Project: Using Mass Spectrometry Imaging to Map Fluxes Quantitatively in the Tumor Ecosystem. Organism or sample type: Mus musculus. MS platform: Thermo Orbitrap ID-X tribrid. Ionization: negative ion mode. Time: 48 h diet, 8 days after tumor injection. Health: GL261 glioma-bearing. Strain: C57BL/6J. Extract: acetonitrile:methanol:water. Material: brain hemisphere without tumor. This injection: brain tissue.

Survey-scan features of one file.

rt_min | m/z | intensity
2.38 | 154.087 | 1.5e3
2.38 | 161.045 | 1.5e3
2.38 | 242.176 | 1.3e3
2.42 | 325.967 | 1.0e4
2.42 | 99.009 | 9.2e3
2.42 | 198.954 | 4.9e3
2.42 | 102.056 | 4.1e3
2.42 | 154.006 | 3.8e3
2.42 | 121.041 | 3.8e3
2.42 | 75.009 | 3.7e3
2.42 | 187.025 | 3.6e3
2.42 | 98.025 | 2.8e3
2.42 | 173.082 | 2.7e3
2.42 | 130.087 | 2.5e3
2.42 | 129.055 | 2.0e3
2.42 | 162.982 | 1.7e3
2.42 | 255.089 | 1.5e3
2.42 | 93.973 | 1.4e3
2.45 | 135.044 | 4.7e3
2.45 | 173.984 | 4.2e3
2.45 | 403.947 | 3.4e3
2.45 | 99.020 | 2.8e3
2.45 | 79.030 | 2.8e3
2.45 | 474.845 | 1.9e3
2.45 | 130.023 | 1.7e3
2.45 | 791.547 | 1.5e3
2.45 | 507.920 | 1.3e3
2.48 | 106.981 | 2.5e4
2.48 | 112.052 | 1.8e4
2.48 | 87.009 | 8.6e3
2.48 | 325.969 | 5.5e3
2.48 | 153.002 | 5.4e3
2.48 | 101.061 | 4.5e3
2.48 | 96.970 | 2.4e3
2.48 | 179.059 | 2.1e3
2.48 | 129.092 | 2.0e3
2.48 | 441.080 | 1.4e3
2.51 | 80.965 | 5.7e3
2.51 | 152.999 | 2.3e3
2.54 | 153.005 | 1.4e4
2.54 | 117.056 | 2.0e3
2.57 | 87.045 | 4.8e3
2.57 | 68.996 | 1.5e3
2.60 | 191.020 | 2.0e4
2.60 | 107.035 | 1.2e4
2.60 | 124.991 | 4.8e3
2.60 | 130.051 | 3.5e3
2.60 | 116.035 | 3.0e3
2.60 | 95.025 | 2.0e3
2.60 | 289.075 | 1.5e3
2.63 | 85.030 | 1.4e4
2.63 | 555.170 | 8.6e3
2.63 | 135.043 | 5.0e3
2.63 | 637.163 | 4.7e3
2.63 | 98.025 | 3.6e3
2.63 | 466.124 | 3.1e3
2.63 | 359.126 | 2.4e3
2.63 | 96.009 | 2.0e3
2.63 | 159.030 | 2.0e3
2.63 | 93.035 | 1.9e3
2.63 | 622.008 | 1.9e3
2.63 | 141.019 | 1.9e3
2.63 | 482.754 | 1.8e3
2.63 | 124.040 | 1.6e3
2.63 | 116.072 | 1.6e3
2.63 | 112.040 | 1.4e3
2.63 | 137.027 | 1.3e3
2.66 | 326.111 | 2.6e4
2.66 | 329.085 | 1.8e4
2.66 | 101.024 | 1.2e4
2.66 | 99.009 | 1.1e4
2.66 | 111.009 | 9.3e3
2.66 | 173.494 | 9.1e3
2.66 | 266.085 | 7.0e3
2.66 | 555.164 | 6.6e3
2.66 | 187.042 | 6.2e3
2.66 | 133.051 | 5.7e3
2.66 | 134.042 | 5.2e3
2.66 | 199.025 | 5.2e3
2.66 | 266.083 | 4.6e3
2.66 | 542.172 | 4.5e3
2.66 | 134.052 | 4.5e3
2.66 | 722.689 | 4.5e3
2.66 | 540.178 | 4.4e3
2.66 | 155.002 | 4.2e3
2.66 | 477.175 | 3.5e3
2.66 | 304.064 | 3.4e3
2.66 | 140.986 | 3.2e3
2.66 | 161.045 | 3.1e3
2.66 | 178.051 | 2.9e3
2.66 | 715.132 | 2.8e3
2.66 | 332.062 | 2.7e3
2.66 | 115.040 | 2.6e3
2.66 | 115.076 | 2.4e3
2.66 | 344.035 | 2.3e3
2.66 | 603.997 | 2.3e3
2.66 | 722.345 | 2.3e3
2.66 | 134.895 | 2.1e3
2.66 | 366.016 | 1.9e3
2.66 | 233.030 | 1.8e3
2.66 | 94.984 | 1.5e3
2.66 | 133.583 | 1.4e3
2.66 | 151.040 | 1.4e3
2.66 | 132.031 | 1.3e3
2.66 | 571.144 | 1.3e3
2.66 | 304.045 | 1.3e3
2.69 | 541.175 | 1.6e4
2.69 | 288.072 | 1.6e4
2.69 | 404.035 | 1.2e4
2.69 | 134.052 | 1.2e4
2.69 | 77.970 | 9.6e3
2.69 | 75.009 | 8.2e3
2.69 | 78.967 | 7.1e3
2.69 | 526.020 | 6.2e3
2.69 | 121.029 | 6.0e3
2.69 | 302.067 | 5.7e3
2.69 | 134.054 | 5.6e3
2.69 | 93.019 | 4.7e3
2.69 | 87.045 | 4.7e3
2.69 | 447.046 | 4.1e3
2.69 | 235.039 | 3.9e3
2.69 | 270.812 | 3.7e3
2.69 | 102.056 | 3.7e3
2.69 | 134.055 | 3.6e3
2.69 | 715.140 | 3.5e3
2.69 | 161.009 | 3.4e3
2.69 | 197.043 | 3.1e3
2.69 | 466.103 | 2.7e3
2.69 | 155.947 | 2.6e3
2.69 | 74.025 | 2.3e3
2.69 | 89.028 | 2.3e3
2.69 | 87.003 | 2.2e3
2.69 | 350.072 | 2.1e3
2.69 | 364.067 | 1.8e3
2.69 | 366.013 | 1.6e3
2.69 | 356.121 | 1.6e3
2.69 | 133.039 | 1.5e3
2.69 | 108.033 | 1.3e3
2.72 | 448.042 | 1.7e4
2.72 | 107.035 | 1.2e4
2.72 | 155.010 | 8.1e3
2.72 | 175.025 | 7.4e3
2.72 | 71.014 | 6.6e3
2.72 | 395.132 | 5.0e3
2.72 | 477.179 | 4.7e3
2.72 | 123.902 | 4.3e3
2.72 | 134.040 | 3.9e3
2.72 | 372.970 | 3.4e3
2.72 | 74.991 | 3.4e3
2.72 | 637.155 | 3.0e3
2.72 | 134.009 | 2.9e3
2.72 | 326.057 | 2.9e3
2.72 | 440.107 | 2.7e3
2.72 | 177.034 | 2.6e3
2.72 | 142.051 | 2.0e3
2.72 | 81.953 | 1.9e3
2.72 | 173.957 | 1.9e3
2.72 | 94.998 | 1.3e3
2.75 | 147.030 | 5.0e3
2.75 | 83.014 | 2.6e3
2.75 | 129.056 | 2.3e3
2.75 | 102.020 | 1.9e3
2.78 | 129.018 | 7.7e3
2.78 | 92.023 | 5.8e3
2.78 | 131.035 | 3.4e3
2.78 | 392.090 | 3.2e3
2.78 | 166.051 | 2.6e3
2.78 | 147.066 | 1.4e3
2.81 | 172.958 | 1.5e4
2.81 | 85.029 | 1.3e4
2.81 | 100.053 | 7.9e3
2.81 | 392.088 | 3.5e3
2.81 | 198.954 | 3.4e3
2.81 | 80.965 | 2.9e3
2.81 | 121.041 | 2.7e3
2.81 | 414.072 | 2.1e3
2.81 | 122.976 | 1.4e3
2.84 | 98.025 | 3.3e3
2.87 | 106.981 | 2.0e4
2.87 | 312.095 | 7.7e3
2.87 | 81.953 | 3.5e3
2.87 | 139.113 | 2.4e3
2.87 | 336.080 | 2.0e3
2.91 | 126.987 | 2.0e4
2.91 | 112.050 | 6.2e3
2.91 | 119.035 | 5.3e3
2.91 | 95.979 | 5.2e3
2.91 | 306.943 | 4.5e3
2.91 | 99.020 | 3.0e3
2.91 | 384.920 | 2.8e3
2.91 | 115.076 | 2.4e3
2.91 | 138.019 | 2.3e3
2.91 | 201.110 | 2.3e3
2.91 | 73.029 | 2.2e3
2.91 | 272.972 | 2.2e3
2.91 | 95.025 | 2.0e3
2.94 | 298.957 | 2.5e4
2.94 | 317.019 | 1.0e4
2.94 | 376.934 | 7.9e3
2.94 | 78.967 | 6.9e3
